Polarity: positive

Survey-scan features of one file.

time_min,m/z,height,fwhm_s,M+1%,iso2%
13.95,144.986,1.4e1,4,-,-
13.97,137.966,9.1e0,4,-,-
13.97,478.433,7.1e0,6,-,-
13.99,101.012,1.2e1,7,-,-
13.99,100.955,1.0e1,3,-,-
14.00,115.966,2.8e1,11,-,-
14.00,526.424,1.0e1,4,-,-
14.00,223.990,2.2e1,8,-,-
14.00,124.964,6.1e0,7,-,-
14.01,158.965,1.9e1,6,-,-
14.01,111.981,7.9e0,3,-,-
14.01,604.581,7.1e0,3,-,-
14.01,114.010,6.1e0,6,-,-
14.03,186.983,3.1e1,11,-,-
14.03,128.950,1.2e1,2,-,-
14.03,663.461,1.0e1,5,-,-
14.04,245.877,2.0e1,6,-,-
14.05,622.624,8.1e0,5,-,-
14.05,223.984,2.3e1,5,-,-
14.05,156.989,1.1e1,3,-,-
14.05,124.964,6.1e0,7,-,-
14.06,115.969,2.7e1,3,-,-
14.06,142.992,2.0e1,10,-,-
14.06,526.437,1.4e1,4,-,-
14.06,183.964,1.1e1,5,-,-
14.07,293.890,8.1e0,5,-,-
14.08,140.995,3.6e1,3,-,-
14.08,141.957,2.5e1,6,-,-
14.08,125.972,1.4e1,4,-,-
14.08,144.983,1.3e1,6,-,-
14.09,115.965,2.7e1,3,-,-
14.09,424.359,1.0e1,6,-,-
14.09,161.971,6.1e0,4,-,-
14.10,494.785,6.1e0,3,-,-
14.11,263.239,1.8e1,3,-,-
14.11,746.558,1.8e1,2,-,-
14.11,355.287,1.7e1,5,-,-
14.12,337.275,2.4e1,4,-,-
14.12,524.537,8.1e0,5,-,-
14.13,156.992,1.4e1,4,-,-
